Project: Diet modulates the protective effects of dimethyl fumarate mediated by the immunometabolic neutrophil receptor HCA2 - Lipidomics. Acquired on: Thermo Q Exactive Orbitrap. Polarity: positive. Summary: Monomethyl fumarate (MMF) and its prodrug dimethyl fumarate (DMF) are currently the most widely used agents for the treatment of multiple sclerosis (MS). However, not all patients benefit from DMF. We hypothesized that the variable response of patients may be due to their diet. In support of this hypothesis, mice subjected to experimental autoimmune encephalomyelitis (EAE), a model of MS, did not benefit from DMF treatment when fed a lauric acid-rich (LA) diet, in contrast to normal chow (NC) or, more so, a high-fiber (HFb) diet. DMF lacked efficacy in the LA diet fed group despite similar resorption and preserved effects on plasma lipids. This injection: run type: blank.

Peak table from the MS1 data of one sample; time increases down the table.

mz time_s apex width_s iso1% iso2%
1127.784 1353 2.6e4 32 - -
990.947 1354 2.6e5 14 68 -
995.902 1354 1.2e5 14 67 -
985.990 1354 7.4e4 85 - -
969.887 1355 2.8e5 13 64 23
317.192 1355 7.6e4 631 - -
663.610 1355 3.4e4 116 - -
911.916 1355 3.3e4 103 - -
957.958 1358 9.7e4 68 - -
1014.022 1358 6.2e4 107 - -
1043.056 1358 3.9e4 133 - -
1030.978 1359 8.0e4 15 77 -
915.942 1359 3.7e4 93 - -
858.875 1359 2.4e4 19 - -
987.996 1359 2.3e4 71 - -
1004.962 1361 1.3e5 16 73 -
983.902 1361 1.2e5 13 67 23
886.906 1361 6.7e4 67 - -
1009.918 1361 5.7e4 12 77 -
1057.997 1361 4.0e4 15 - -
1056.991 1361 3.6e4 14 - -
1035.934 1361 3.6e4 12 87 -
385.179 1361 2.5e4 318 - -
337.076 1361 2.3e4 102 - -
978.946 1362 2.6e5 15 70 27
1135.065 1362 2.7e4 7 - -
925.917 1362 2.4e4 11 - -
895.851 1363 2.5e4 16 - -
682.810 1363 2.2e4 128 - -
617.569 1364 3.1e4 228 - -
538.511 1364 2.3e4 84 - -
1264.772 1366 2.5e4 26 - -
757.782 1366 2.1e4 12 - -
1071.008 1367 6.7e4 11 65 -
955.942 1367 3.9e4 79 - -
1097.023 1367 3.2e4 8 - -
1021.106 1367 2.5e4 72 - -
1044.994 1368 8.8e4 13 75 -
1023.933 1368 4.4e4 13 66 -
1049.950 1368 4.1e4 13 75 -
1075.965 1368 2.4e4 7 - -
310.236 1370 4.0e4 218 - -
845.804 1371 2.5e4 413 - -
831.868 1371 2.3e4 17 - -
992.963 1373 2.7e5 10 73 24
997.917 1373 1.2e5 10 65 27
649.634 1373 2.8e4 256 - -
515.893 1375 5.6e4 379 - -
1034.819 1375 3.7e4 8 - -
984.980 1375 3.2e4 13 - -
953.939 1375 2.2e4 14 - -
913.931 1376 1.4e5 95 - -
1059.008 1376 5.1e4 13 72 -
1010.002 1376 2.3e4 22 - -
885.899 1377 1.1e5 70 - -
1107.835 1377 6.9e4 8 97 63
1032.993 1377 5.6e4 17 76 -
1037.950 1377 2.5e4 10 98 -
948.819 1377 2.2e4 23 - -
1006.978 1379 8.2e4 17 77 25
1182.852 1379 7.1e4 9 57 -
1181.854 1379 5.6e4 8 - -
972.004 1379 3.9e4 145 - -
690.881 1380 3.1e4 250 - -
869.905 1380 2.6e4 26 - -
474.941 1380 2.5e4 280 - -
802.869 1380 2.3e4 76 - -
1155.817 1381 2.9e4 400 - -
1011.933 1383 3.9e4 15 73 -
1018.971 1384 1.4e5 9 60 -
1152.842 1384 2.3e4 21 - -
951.925 1385 9.6e4 10 61 -
970.997 1385 7.9e4 144 - -
870.857 1385 3.9e4 167 - -
1047.010 1387 5.0e4 14 78 -
1073.024 1387 4.8e4 11 70 -
636.910 1387 2.8e4 201 - -
1077.984 1387 2.7e4 7 77 -
696.825 1388 2.2e4 58 - -
942.965 1389 9.0e4 119 - -
1027.062 1389 4.6e4 206 - -
1059.793 1389 3.6e4 427 - -
1051.964 1389 2.7e4 8 - -
996.014 1389 2.3e4 47 - -
399.327 1389 2.2e4 39 - -
750.798 1389 2.2e4 47 - -
968.860 1389 2.2e4 36 - -
951.044 1391 3.1e4 339 - -
1250.752 1391 3.1e4 835 - -
1101.035 1391 2.9e4 243 - -
948.818 1391 2.3e4 11 - -
965.968 1391 2.1e4 13 - -
1020.994 1392 3.0e5 10 72 27
1025.949 1392 1.5e5 12 71 29
927.805 1392 3.4e4 354 - -
839.849 1392 3.2e4 276 - -
925.911 1392 2.3e4 18 - -
828.811 1394 7.4e4 622 - -
1042.054 1394 5.2e4 130 - -
1071.088 1394 2.8e4 151 - -
1087.022 1394 2.7e4 220 - -
855.745 1394 2.5e4 116 - -
1141.800 1395 4.0e4 317 - -
652.880 1395 3.8e4 363 - -
1030.824 1397 3.5e4 208 - -
640.862 1397 3.4e4 431 - -
558.859 1397 3.4e4 316 - -
1035.008 1398 4.9e4 15 - -
1040.040 1398 2.7e4 132 - -
1071.841 1398 2.4e4 21 - -
761.097 1398 2.3e4 178 - -
913.788 1398 2.3e4 57 - -
941.962 1400 1.3e5 119 - -
801.860 1400 6.0e4 476 - -
1061.022 1400 2.7e4 18 83 -
886.927 1400 2.5e4 31 - -
745.861 1400 2.2e4 25 - -
651.868 1401 5.8e4 445 - -
994.077 1401 2.3e4 51 - -
1005.824 1402 6.2e4 452 - -
1036.012 1404 3.7e4 24 - -
482.407 1404 2.3e4 83 - -
624.849 1405 9.8e4 452 - -
1077.798 1405 2.3e4 31 - -
708.850 1406 4.2e4 370 - -
885.921 1406 3.3e4 64 - -
1083.127 1406 2.4e4 204 - -
1110.156 1406 2.3e4 32 - -
981.776 1408 2.3e4 163 - -
911.816 1410 2.5e4 17 - -
722.508 1410 2.3e4 17 - -
570.961 1413 2.7e4 332 - -
1049.023 1415 4.0e4 21 96 -
1028.068 1415 2.4e4 148 - -
954.932 1416 2.3e4 7 - -
923.819 1419 5.5e4 434 - -
896.885 1419 4.0e4 407 - -
1063.039 1419 3.7e4 17 94 -
581.909 1421 3.4e4 472 - -
747.888 1421 3.1e4 287 - -
638.947 1421 2.9e4 615 - -
1098.118 1421 2.7e4 94 - -
832.883 1421 2.4e4 35 - -
832.243 1421 2.4e4 364 - -
1223.805 1421 2.3e4 52 - -
969.994 1422 1.0e5 147 - -
924.831 1422 6.5e4 431 - -
788.855 1422 5.8e4 445 - -
1100.760 1422 3.9e4 430 - -
772.887 1422 2.3e4 73 - -
638.864 1423 9.4e4 446 - -
406.329 1423 8.5e4 880 - -
941.821 1423 2.2e4 20 - -
991.806 1425 4.8e4 363 - -
785.875 1425 4.1e4 212 - -
815.876 1425 3.4e4 636 - -
948.818 1425 2.8e4 288 - -
900.871 1425 2.4e4 95 - -
994.818 1426 2.9e4 226 - -
1054.091 1429 4.5e4 236 - -
979.808 1429 2.5e4 143 - -
567.555 1429 2.2e4 25 - -
856.843 1430 6.6e4 537 - -
676.866 1430 3.0e4 225 - -
706.852 1431 1.1e5 580 - -
842.827 1431 1.0e5 606 - -
937.835 1431 7.1e4 413 - -
896.803 1431 7.0e4 424 - -
1073.812 1431 5.0e4 430 - -
774.921 1431 2.9e4 469 - -
964.787 1433 7.0e4 450 - -
855.829 1433 5.7e4 673 - -
1087.831 1433 3.8e4 274 - -
771.859 1433 3.0e4 318 - -
939.947 1433 2.3e4 35 - -
422.883 1433 2.2e4 86 - -
610.186 1433 2.2e4 199 - -
962.835 1434 3.8e4 214 - -
829.800 1434 3.2e4 24 - -
1142.810 1434 2.7e4 215 - -
431.918 1436 2.3e4 588 - -
774.839 1437 1.0e5 606 - -
938.845 1437 3.3e4 247 - -
1074.821 1437 3.0e4 494 - -
978.885 1437 2.9e4 411 - -
897.072 1437 2.6e4 361 - -
1077.056 1437 2.5e4 18 - -
1020.796 1437 2.4e4 33 - -
999.030 1439 5.9e4 173 - -
964.873 1440 3.3e4 349 - -
968.776 1440 2.4e4 126 - -
956.835 1440 2.3e4 13 - -
333.147 1440 2.2e4 82 - -
1060.807 1442 5.8e4 447 - -
1082.123 1442 3.2e4 298 - -
1019.031 1442 2.7e4 574 - -
1032.863 1442 2.7e4 185 - -
706.935 1443 2.7e4 499 - -
1009.811 1443 2.5e4 110 - -
1077.798 1443 2.3e4 85 - -
